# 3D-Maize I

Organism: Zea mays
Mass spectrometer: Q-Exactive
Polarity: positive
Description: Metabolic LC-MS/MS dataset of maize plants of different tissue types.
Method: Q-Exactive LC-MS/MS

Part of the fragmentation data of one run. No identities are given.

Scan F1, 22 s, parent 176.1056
82.0532 (0.35); 83.0616 (0.11); 87.0454 (0.06); 88.0229 (0.30)
93.0456 (0.05); 94.0539 (0.22); 95.0616 (0.11); 108.0694 (0.09)
125.9334 (0.05); 130.0343 (0.07); 134.0712 (0.55); 135.0793 (1.00)
136.0839 (0.05); 150.0548 (0.36); 161.0839 (0.07); 176.1059 (0.65)

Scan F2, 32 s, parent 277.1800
86.0615 (0.03); 87.0446 (0.56); 88.0486 (0.02); 116.9665 (0.15)
121.9595 (0.04); 139.9839 (0.05); 149.0252 (0.06); 158.0830 (0.03)
158.9987 (0.04); 172.0968 (1.00); 173.1026 (0.11); 182.9794 (0.07)
186.9943 (0.05); 194.0330 (0.04); 205.0045 (0.04); 205.9948 (0.02)
212.0432 (0.04); 230.9850 (0.04); 236.9544 (0.03); 238.0229 (0.03)
248.9957 (0.04); 256.0344 (0.04)

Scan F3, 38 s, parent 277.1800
85.0295 (0.01); 86.0613 (0.01); 87.0446 (0.55); 88.0488 (0.04)
116.9680 (0.05); 130.0879 (0.01); 139.9836 (0.01); 149.0237 (0.05)
158.0831 (0.05); 158.9963 (0.05); 161.0134 (0.01); 164.0357 (0.01)
172.0968 (1.00); 173.1027 (0.11); 182.9787 (0.02); 186.9914 (0.05)
205.0050 (0.03); 230.9844 (0.05); 232.1212 (0.01); 233.0263 (0.01)
248.9952 (0.01); 256.0343 (0.01)

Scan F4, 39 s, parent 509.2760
107.9444 (0.06); 112.1070 (0.08); 112.1125 (0.43); 113.1167 (0.07)
129.1407 (0.48); 364.1248 (0.26); 406.6925 (0.06); 435.1968 (0.10)
492.2568 (0.08); 509.2753 (1.00)

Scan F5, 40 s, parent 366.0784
131.9891 (0.09); 167.2187 (0.10); 170.9155 (0.13); 172.9547 (0.11)
185.0300 (0.14); 185.0446 (0.71); 188.9244 (0.81); 203.0556 (1.00)
204.0276 (0.29); 206.0474 (0.14); 215.7574 (0.13); 246.9564 (0.12)
264.9218 (0.12); 282.9344 (0.52); 326.9253 (0.17)

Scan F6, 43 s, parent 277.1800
86.0615 (0.03); 87.0446 (0.49); 88.0484 (0.02); 116.9676 (0.02)
140.9871 (0.01); 149.0236 (0.06); 155.0718 (0.01); 158.0834 (0.04)
158.9987 (0.05); 172.0761 (0.03); 172.0968 (1.00); 173.0824 (0.02)
173.1027 (0.13); 177.0084 (0.02); 186.9946 (0.05); 197.9869 (0.01)
205.0060 (0.04); 213.9254 (0.03); 230.9853 (0.03); 232.1212 (0.01)
248.9933 (0.02); 253.8826 (0.01)

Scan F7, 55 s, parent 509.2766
112.1136 (0.40); 129.1390 (0.52); 213.2183 (0.06); 222.1932 (0.06)
307.0649 (0.08); 336.1351 (0.06); 345.7003 (0.07); 364.1242 (0.35)
435.1973 (0.10); 509.2748 (1.00)

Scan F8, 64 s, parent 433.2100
83.0505 (0.05); 101.0611 (0.02); 111.0444 (0.13); 113.0613 (0.03)
127.0770 (0.05); 129.0562 (0.05); 155.0702 (1.00); 156.0759 (0.10)
173.0808 (0.20); 174.0857 (0.01); 199.0989 (0.01); 217.1069 (0.14)
218.1134 (0.01); 261.1357 (0.02); 345.1590 (0.02); 389.1800 (0.08)
390.1899 (0.01); 433.2071 (0.40)

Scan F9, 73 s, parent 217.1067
83.0505 (0.15); 87.0454 (0.03); 89.0608 (0.04); 101.0601 (0.17)
111.0457 (0.42); 127.0770 (0.03); 129.0548 (0.21); 155.0725 (0.90)
156.0760 (0.09); 157.0260 (0.26); 158.0834 (0.08); 163.0413 (0.09)
172.9540 (0.27); 173.0809 (0.51); 190.9555 (0.14); 190.9677 (0.11)
193.9499 (0.08); 194.9437 (0.64); 195.9451 (0.05); 199.0982 (0.04)
212.9573 (0.09); 217.1059 (1.00)

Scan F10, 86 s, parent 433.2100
83.0505 (0.07); 111.0443 (0.14); 112.0484 (0.01); 113.0610 (0.01)
127.0769 (0.04); 129.0563 (0.03); 155.0702 (1.00); 156.0737 (0.10)
173.0809 (0.19); 174.0861 (0.02); 199.0984 (0.01); 217.1069 (0.17)
218.1124 (0.02); 261.1365 (0.01); 389.1820 (0.09); 390.1909 (0.01)
433.2068 (0.35)

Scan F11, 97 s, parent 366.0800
184.7905 (0.05); 185.0450 (0.31); 219.0470 (0.06); 306.3375 (0.07)
366.0791 (1.00)

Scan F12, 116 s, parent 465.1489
87.0454 (0.27); 137.0250 (0.09); 146.1105 (0.05); 158.0836 (0.23)
163.0407 (0.06); 172.0968 (1.00); 173.1021 (0.16); 222.8727 (0.04)
240.0881 (0.56); 248.0526 (0.84); 249.0583 (0.09); 296.1230 (0.05)
431.2270 (0.05); 443.0329 (0.05)

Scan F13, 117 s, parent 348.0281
151.9794 (0.15); 164.0366 (0.07); 169.9924 (0.08); 181.9898 (0.43)
200.0033 (0.10); 209.9848 (1.00); 210.9911 (0.10); 212.0005 (0.19)
212.9861 (0.13); 221.9882 (0.16); 225.9832 (0.09); 227.9995 (0.07)
230.9988 (0.09); 237.9795 (0.20); 239.9959 (0.40); 241.0011 (0.06)
243.9790 (0.07); 255.9900 (0.53); 265.9745 (0.37); 283.9905 (0.09)
307.0013 (0.17); 325.0110 (0.13)

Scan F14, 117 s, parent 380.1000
97.8682 (0.02); 185.0450 (0.10); 218.0458 (0.15); 318.1175 (0.02)
345.9807 (0.03); 380.0954 (1.00)

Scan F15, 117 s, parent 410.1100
105.8897 (0.02); 123.0311 (0.02); 147.0453 (0.04); 185.0449 (0.11)
203.0542 (0.05); 248.0530 (0.35); 249.0593 (0.03); 410.1055 (1.00)

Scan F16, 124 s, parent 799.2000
82.9930 (0.05); 92.9104 (0.06); 139.9435 (0.06); 147.0457 (0.08)
156.0707 (0.06); 185.0450 (0.67); 186.0480 (0.07); 191.0578 (0.08)
203.0543 (0.10); 231.0478 (0.42); 353.0184 (0.06); 401.9943 (0.06)
410.2210 (0.07); 426.0999 (1.00); 427.1133 (0.26); 443.4571 (0.06)
487.1814 (0.06)

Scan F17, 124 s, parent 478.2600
87.0446 (0.22); 149.0619 (0.03); 157.8988 (0.02); 172.0967 (1.00)
173.1018 (0.03); 177.0548 (0.14); 181.0884 (0.02); 190.8571 (0.02)
194.0820 (0.08); 203.2023 (0.02); 209.0838 (0.12); 248.0547 (0.02)
254.0999 (0.51); 255.1069 (0.03); 278.0644 (0.02); 305.1936 (0.02)
402.3621 (0.02); 414.7443 (0.02); 428.2471 (0.02)

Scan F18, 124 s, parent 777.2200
80.1152 (0.04); 132.9543 (0.05); 153.0563 (0.05); 166.0500 (0.92)
167.0542 (0.05); 181.0399 (0.07); 194.0479 (1.00); 195.0514 (0.05)
196.0603 (0.61); 212.0382 (0.07); 212.0583 (0.37); 224.0552 (0.96)
225.0623 (0.08); 242.0699 (0.28); 476.4310 (0.05); 715.7370 (0.06)

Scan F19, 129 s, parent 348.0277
151.9793 (0.17); 181.9897 (0.46); 200.0008 (0.10); 209.9847 (1.00)
210.9877 (0.11); 212.0005 (0.21); 212.9877 (0.11); 221.9845 (0.15)
225.9794 (0.08); 227.9959 (0.07); 230.9948 (0.08); 237.9796 (0.24)
239.9956 (0.46); 241.0020 (0.07); 243.9787 (0.08); 255.9901 (0.57)
256.9969 (0.08); 265.9744 (0.34); 283.9849 (0.11); 285.9857 (0.10)
307.0008 (0.20); 325.0112 (0.16)

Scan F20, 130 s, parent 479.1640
87.0446 (0.29); 88.0487 (0.01); 102.0772 (0.01); 115.9635 (0.01)
149.0617 (0.07); 172.0968 (1.00); 173.1028 (0.10); 177.0573 (0.13)
181.0873 (0.04); 186.1150 (0.02); 194.0815 (0.07); 209.0808 (0.18)
215.1623 (0.02); 254.0997 (0.63); 255.1069 (0.08); 300.3729 (0.02)
475.2772 (0.02)

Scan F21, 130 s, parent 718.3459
98.0981 (0.03); 112.1130 (0.03); 119.0507 (0.03); 155.1191 (0.03)
251.0747 (0.04); 265.0902 (0.13); 266.0924 (0.03); 426.6623 (0.03)
464.2596 (0.05); 493.2806 (1.00); 494.2840 (0.34); 502.5990 (0.03)

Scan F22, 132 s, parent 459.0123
136.0409 (0.07); 151.9794 (0.23); 181.9898 (0.40); 194.0481 (0.08)
200.0035 (0.10); 209.9848 (1.00); 210.9885 (0.12); 212.0014 (0.17)
212.9874 (0.07); 221.9851 (0.12); 224.9759 (0.12); 225.9830 (0.10)
227.9991 (0.08); 237.9801 (0.11); 239.9955 (0.37); 249.9832 (0.09)
255.9900 (0.30); 256.9970 (0.14); 265.9748 (0.15); 266.9821 (0.29)
347.0376 (0.08); 375.0274 (0.25)

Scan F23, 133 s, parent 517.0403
101.9898 (0.06); 136.0410 (0.43); 165.0441 (0.39); 167.0594 (0.08)
181.9915 (0.07); 195.9712 (0.12); 209.9887 (0.33); 212.0044 (0.06)
213.9810 (0.09); 224.9745 (0.23); 240.9703 (0.11); 266.9861 (0.42)
271.0602 (1.00); 282.9796 (0.07); 285.0952 (0.07); 290.6917 (0.08)

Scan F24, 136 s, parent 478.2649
91.0150 (0.06); 93.0347 (0.08); 149.0617 (0.30); 155.0724 (0.07)
177.0569 (0.31); 181.0875 (0.13); 209.0808 (1.00)

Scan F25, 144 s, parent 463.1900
84.0457 (0.03); 85.0296 (0.11); 127.0407 (0.03); 137.0477 (0.03)
153.0560 (0.04); 163.0404 (0.02); 181.0383 (0.08); 182.9782 (0.02)
196.0603 (0.81); 197.0661 (0.08); 224.0551 (0.19); 225.0661 (0.11)
303.0497 (1.00); 353.2176 (0.02); 387.1225 (0.04); 447.3527 (0.03)

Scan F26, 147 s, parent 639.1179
81.0345 (0.06); 85.0295 (0.04); 97.0294 (0.03); 109.0298 (0.14)
127.0406 (0.33); 128.0442 (0.04); 137.0233 (1.00); 138.0278 (0.06)
145.0510 (0.03); 179.0364 (0.12); 213.0422 (0.04); 287.0544 (0.33)
288.0640 (0.13); 301.0734 (0.05); 302.0768 (0.04); 303.0540 (0.05)
304.0566 (0.03); 305.0656 (0.31); 306.0732 (0.04); 313.9648 (0.03)
395.0818 (0.04); 592.9431 (0.03)

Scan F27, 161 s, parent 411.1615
87.0451 (0.03); 312.7092 (0.02); 344.9980 (0.02); 411.1623 (1.00)

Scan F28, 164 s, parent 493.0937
81.0347 (0.03); 85.0297 (0.04); 89.0246 (0.01); 97.0293 (0.01)
101.0240 (0.03); 109.0297 (0.05); 121.0656 (0.01); 127.0390 (0.08)
149.0602 (0.06); 153.0931 (0.03); 163.0401 (0.02); 177.0569 (0.05)
181.0883 (0.05); 209.0810 (0.16); 265.0874 (0.01); 287.0602 (0.05)
303.0008 (0.04); 303.0498 (1.00); 304.0530 (0.18); 305.0583 (0.01)
331.0803 (0.12); 332.0901 (0.02)

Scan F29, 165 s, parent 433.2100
83.0505 (0.07); 83.0866 (0.01); 87.0453 (0.03); 101.0610 (0.03)
111.0444 (0.15); 113.0610 (0.03); 127.0768 (0.04); 129.0560 (0.05)
137.0607 (0.01); 155.0703 (1.00); 156.0739 (0.11); 173.0809 (0.22)
174.0854 (0.02); 199.0987 (0.01); 217.1072 (0.13); 218.1134 (0.03)
261.1360 (0.01); 303.0493 (0.06); 389.1799 (0.07); 390.1884 (0.01)
433.2074 (0.34)

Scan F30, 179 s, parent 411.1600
81.1844 (0.02); 97.4742 (0.03); 101.4389 (0.02); 301.1430 (0.04)
323.6336 (0.03); 411.1624 (1.00)

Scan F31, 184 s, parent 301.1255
84.9611 (0.05); 87.0451 (0.07); 172.0977 (0.04); 194.9428 (0.06)
255.1154 (0.08); 301.1262 (1.00)

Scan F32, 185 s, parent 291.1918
81.0711 (0.03); 86.0612 (0.03); 87.0456 (0.65); 90.9781 (0.03)
101.0613 (0.44); 102.0644 (0.03); 107.0646 (0.02); 130.0873 (0.03)
172.0993 (1.00); 173.1028 (0.09); 186.1154 (0.77); 187.1190 (0.11)
202.1098 (0.04); 269.0587 (0.03); 277.1587 (0.02)

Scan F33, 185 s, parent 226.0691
84.9610 (0.05); 86.0611 (0.07); 87.0453 (0.03); 90.9495 (0.02)
90.9772 (0.53); 109.1019 (0.02); 113.9654 (0.02); 128.9516 (0.03)
146.9626 (0.05); 158.0812 (1.00); 159.0863 (0.05); 162.0084 (0.03)
163.1129 (0.03); 163.9402 (0.20); 166.0520 (0.03); 175.0283 (0.02)
181.1242 (0.04); 181.9531 (0.14); 186.9587 (0.10); 205.1254 (0.02)
226.0721 (0.03)

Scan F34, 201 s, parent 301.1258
75.9002 (0.03); 172.0973 (0.04); 194.9426 (0.07); 212.9530 (0.06)
301.1251 (1.00)

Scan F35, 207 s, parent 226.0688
84.9607 (0.04); 86.0613 (0.08); 87.0451 (0.03); 90.9772 (0.61)
93.0708 (0.03); 117.9808 (0.03); 121.1022 (0.03); 123.0816 (0.02)
128.9518 (0.04); 146.9627 (0.02); 158.0812 (1.00); 158.9656 (0.03)
159.0866 (0.08); 161.9713 (0.04); 162.0091 (0.04); 163.0049 (0.02)
163.1136 (0.03); 163.9410 (0.16); 181.1241 (0.02); 181.9512 (0.13)
204.9682 (0.02); 226.0725 (0.02)

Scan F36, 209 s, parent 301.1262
87.0781 (0.03); 194.8032 (0.03); 194.9435 (0.14); 212.9524 (0.07)
265.1426 (0.04); 301.1261 (1.00)

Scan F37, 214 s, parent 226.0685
81.0711 (0.03); 83.0866 (0.02); 84.9610 (0.03); 86.0611 (0.04)
87.0451 (0.03); 90.9771 (0.51); 117.9813 (0.03); 128.9521 (0.04)
143.9980 (0.02); 146.9629 (0.06); 158.0812 (1.00); 158.9663 (0.02)
159.0864 (0.07); 161.9703 (0.03); 162.0096 (0.07); 163.0044 (0.06)
163.9402 (0.13); 181.9507 (0.11); 186.9577 (0.04); 207.1416 (0.02)
209.1204 (0.02); 226.0708 (0.03)

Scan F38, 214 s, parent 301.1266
84.9608 (0.04); 100.0400 (0.03); 103.8490 (0.03); 111.9479 (0.04)
138.0935 (0.04); 174.0866 (0.03); 194.9430 (0.07); 212.9529 (0.07)
217.9591 (0.04); 301.1262 (1.00)

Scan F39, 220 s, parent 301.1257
194.9431 (0.13); 212.9540 (0.07); 217.9599 (0.05); 301.1252 (1.00)

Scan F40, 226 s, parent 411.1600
133.8818 (0.02); 168.1145 (0.02); 301.1462 (0.03); 411.1619 (1.00)

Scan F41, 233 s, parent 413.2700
145.0307 (0.10); 147.0452 (0.08); 177.0570 (0.40); 189.0182 (0.09)
301.1432 (0.15); 312.2605 (0.09); 413.2675 (1.00)

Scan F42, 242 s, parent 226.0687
81.0712 (0.09); 83.0868 (0.08); 84.9609 (0.07); 86.0613 (0.08)
90.9772 (0.76); 95.0869 (0.11); 97.0660 (0.04); 107.0870 (0.09)
109.1026 (0.08); 125.0602 (0.05); 128.9517 (0.06); 133.1028 (0.07)
158.0813 (1.00); 159.0868 (0.08); 161.9711 (0.04); 162.0100 (0.09)
163.9423 (0.15); 175.1500 (0.04); 181.1246 (0.07); 181.9505 (0.13)
191.1448 (0.04); 209.1546 (0.15)

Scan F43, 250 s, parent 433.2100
83.0497 (0.08); 87.0452 (0.01); 89.0244 (0.01); 90.9777 (0.01)
101.0610 (0.03); 111.0443 (0.14); 113.0606 (0.02); 127.0756 (0.05)
129.0549 (0.05); 155.0703 (1.00); 156.0737 (0.10); 173.0810 (0.25)
174.0863 (0.02); 199.0996 (0.02); 217.1069 (0.16); 218.1120 (0.01)
261.1382 (0.02); 345.1591 (0.02); 389.1794 (0.06); 390.1880 (0.02)
433.2069 (0.38)

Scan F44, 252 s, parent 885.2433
177.0569 (0.25); 199.0385 (0.08); 309.3301 (0.07); 329.0916 (0.06)
343.0847 (0.38); 380.8986 (0.06); 885.2393 (1.00)

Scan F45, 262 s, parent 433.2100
83.0505 (0.05); 83.0866 (0.01); 90.9776 (0.01); 101.0611 (0.02)
111.0444 (0.13); 113.0611 (0.03); 127.0756 (0.05); 129.0563 (0.05)
155.0703 (1.00); 156.0734 (0.11); 173.0810 (0.21); 174.0863 (0.03)
199.0990 (0.02); 217.1073 (0.15); 261.1373 (0.03); 345.1593 (0.02)
389.1799 (0.09); 433.2065 (0.40)

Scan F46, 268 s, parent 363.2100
81.0712 (0.04); 90.9780 (0.20); 149.0247 (0.08); 158.9655 (0.06)
248.9954 (0.04); 351.0949 (0.05); 352.7449 (0.05); 363.2145 (1.00)

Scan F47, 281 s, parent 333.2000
87.0453 (0.13); 112.8637 (0.06); 147.1180 (0.06); 333.2028 (1.00)

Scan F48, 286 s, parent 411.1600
133.0669 (0.02); 301.1442 (0.04); 411.1622 (1.00)

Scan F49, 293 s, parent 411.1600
143.8664 (0.02); 163.0725 (0.02); 188.0936 (0.02); 345.1702 (0.03)
411.1625 (1.00)

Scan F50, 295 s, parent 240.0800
81.0712 (0.04); 86.0615 (0.04); 87.0446 (0.61); 89.0612 (0.03)
95.0507 (0.04); 95.0862 (0.05); 105.0339 (0.47); 106.0383 (0.03)
107.0870 (0.03); 109.1027 (0.03); 121.1030 (0.04); 158.0811 (0.21)
163.0390 (0.60); 164.0448 (0.04); 172.0762 (0.03); 172.0968 (1.00)
173.1007 (0.09); 197.0968 (0.02); 209.0622 (0.03); 221.0993 (0.03)
223.1729 (0.04); 240.0840 (0.06)

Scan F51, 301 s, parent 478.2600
79.0554 (0.02); 81.0705 (0.14); 83.0868 (0.06); 91.0555 (0.02)
93.0711 (0.05); 95.0870 (0.14); 97.1023 (0.03); 107.0870 (0.03)
109.1026 (0.08); 119.0865 (0.02); 121.1022 (0.03); 123.1178 (0.05)
133.1024 (0.02); 147.1178 (0.03); 263.2393 (0.02); 270.3190 (0.05)
306.2792 (0.13); 307.2843 (0.02); 337.2360 (0.04); 337.2735 (1.00)
338.2769 (0.32); 339.2864 (0.02)

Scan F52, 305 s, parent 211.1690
81.0705 (0.28); 83.0862 (0.19); 85.0290 (1.00); 85.0662 (0.14)
95.0860 (0.49); 97.0653 (0.50); 97.1017 (0.25); 99.0444 (0.15)
107.0859 (0.14); 109.0651 (0.14); 109.1015 (0.33); 111.0808 (0.19)
113.0964 (0.19); 115.1120 (0.61); 121.1013 (0.14); 123.1171 (0.16)
127.0755 (0.16); 135.1186 (0.14); 165.1664 (0.16); 175.1508 (0.13)
193.1588 (0.41); 211.1725 (0.81)

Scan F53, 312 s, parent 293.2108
79.0549 (0.23); 81.0705 (0.96); 83.0861 (0.18); 91.0546 (0.17)
93.0704 (0.30); 95.0496 (0.24); 95.0861 (0.31); 105.0702 (0.27)
107.0859 (0.30); 109.0651 (0.73); 109.1016 (0.18); 119.0858 (0.33)
121.1013 (0.26); 131.0856 (0.17); 133.1012 (0.35); 145.1031 (0.20)
147.1168 (0.27); 149.0961 (0.25); 275.2005 (1.00); 276.2038 (0.24)
277.2159 (0.41); 293.2147 (0.63)

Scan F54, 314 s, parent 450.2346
83.0505 (0.03); 89.0606 (0.03); 111.0457 (0.11); 127.0771 (0.02)
150.8091 (0.02); 155.0702 (1.00); 156.0757 (0.09); 173.0814 (0.18)
217.1071 (0.19); 218.1142 (0.02); 276.8594 (0.02); 295.9826 (0.02)
315.1913 (0.15); 389.1884 (0.10); 390.1898 (0.03); 410.9027 (0.02)
433.1502 (0.05); 433.2065 (0.97); 434.2106 (0.32); 435.2176 (0.03)
448.2908 (0.02)

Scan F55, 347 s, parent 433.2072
81.0708 (0.03); 83.0505 (0.06); 87.0452 (0.02); 89.0610 (0.07)
95.0869 (0.05); 109.0662 (0.03); 111.0456 (0.13); 119.0871 (0.04)
123.1183 (0.02); 127.0762 (0.04); 129.0563 (0.05); 149.0253 (0.06)
155.0702 (1.00); 156.0735 (0.11); 173.0809 (0.24); 217.1070 (0.18)
261.1373 (0.04); 354.2242 (0.02); 387.3311 (0.06); 389.1808 (0.08)
389.3094 (0.06); 433.2072 (0.40)

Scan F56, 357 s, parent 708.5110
327.0774 (0.10); 328.0803 (0.02); 383.1404 (0.28); 384.1439 (0.09)
439.2031 (0.55); 440.2064 (0.19); 441.2090 (0.02); 495.2657 (1.00)
496.2691 (0.42); 497.2723 (0.06); 551.3281 (0.44); 552.3317 (0.23)
553.3345 (0.03); 607.3908 (0.38); 608.3940 (0.20); 609.3970 (0.03)
663.4531 (0.26); 664.4566 (0.17); 665.4612 (0.03)

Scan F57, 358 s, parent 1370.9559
327.0775 (0.04); 383.1407 (0.14); 384.1447 (0.03); 439.2030 (0.43)
440.2061 (0.11); 495.2657 (1.00); 496.2689 (0.27); 497.2733 (0.02)
551.3282 (0.55); 552.3315 (0.18); 553.3351 (0.01); 607.3909 (0.48)
608.3943 (0.19); 609.3982 (0.01); 663.4532 (0.72); 664.4566 (0.30)
665.4608 (0.03); 708.5111 (0.07); 709.5163 (0.03)

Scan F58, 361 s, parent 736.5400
75.1011 (0.45); 95.0868 (0.06); 105.8696 (0.05); 144.1035 (0.10)
236.1496 (1.00); 237.1565 (0.08); 340.8190 (0.06); 379.8155 (0.06)
383.1479 (0.08); 456.3726 (0.10); 457.3796 (0.08); 474.3768 (0.43)
475.3926 (0.09); 480.3730 (0.09); 495.2760 (0.13); 520.4377 (0.20)
521.4438 (0.08); 597.5023 (0.08); 607.3920 (0.08); 608.4030 (0.08)

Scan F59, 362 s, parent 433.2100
83.0506 (0.06); 83.0865 (0.02); 89.0609 (0.02); 95.0865 (0.01)
111.0444 (0.11); 127.0765 (0.02); 129.0563 (0.04); 135.0459 (0.01)
149.0235 (0.09); 155.0704 (1.00); 156.0760 (0.08); 173.0834 (0.23)
174.0857 (0.02); 217.1074 (0.13); 229.0036 (0.02); 261.1362 (0.02)
311.2949 (0.10); 345.1605 (0.01); 389.1874 (0.06); 390.1875 (0.01)
393.3050 (0.04); 433.2061 (0.37)

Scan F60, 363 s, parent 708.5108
327.0776 (0.12); 328.0816 (0.02); 383.1404 (0.31); 384.1444 (0.09)
439.2032 (0.59); 440.2065 (0.21); 441.2081 (0.02); 495.2657 (1.00)
496.2691 (0.42); 497.2718 (0.05); 551.3286 (0.48); 552.3317 (0.24)
553.3351 (0.04); 607.3911 (0.48); 608.3942 (0.27); 609.3984 (0.04)
663.4534 (0.39); 664.4568 (0.25); 665.4584 (0.04)

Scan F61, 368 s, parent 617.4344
81.0710 (0.02); 82.9593 (0.01); 85.0772 (0.03); 89.0608 (0.03)
95.0865 (0.02); 97.1021 (0.02); 107.0871 (0.03); 112.0878 (0.02)
117.0350 (0.02); 121.0660 (0.02); 133.0871 (0.04); 133.1503 (0.02)
145.0285 (0.23); 177.0546 (1.00); 178.0580 (0.12); 195.0681 (0.03)
267.9478 (0.02); 413.6916 (0.02); 456.7654 (0.02); 523.1472 (0.02)

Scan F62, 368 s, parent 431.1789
81.0710 (0.01); 83.0504 (0.04); 83.0868 (0.02); 89.0607 (0.01)
95.0868 (0.01); 97.1025 (0.01); 109.1022 (0.01); 111.0456 (0.09)
119.0870 (0.03); 121.1032 (0.01); 127.0766 (0.02); 129.0563 (0.03)
133.0870 (0.01); 155.0702 (0.59); 173.0808 (0.14); 217.1105 (0.09)
261.1371 (0.01); 311.2999 (0.05); 389.1793 (0.06); 415.1510 (0.02)
416.1545 (0.01); 431.1786 (1.00)

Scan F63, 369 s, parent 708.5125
85.0772 (0.03); 87.0927 (0.02); 95.0869 (0.02); 327.0486 (0.02)
327.0838 (0.09); 382.2905 (0.02); 383.1402 (0.31); 384.1439 (0.12)
439.2026 (0.61); 440.2053 (0.19); 495.1981 (0.03); 495.2659 (1.00)
496.2689 (0.47); 497.2780 (0.04); 551.3282 (0.53); 552.3313 (0.24)
607.3909 (0.50); 608.3925 (0.23); 609.4109 (0.03); 663.4529 (0.34)
664.4590 (0.24); 665.4755 (0.03)
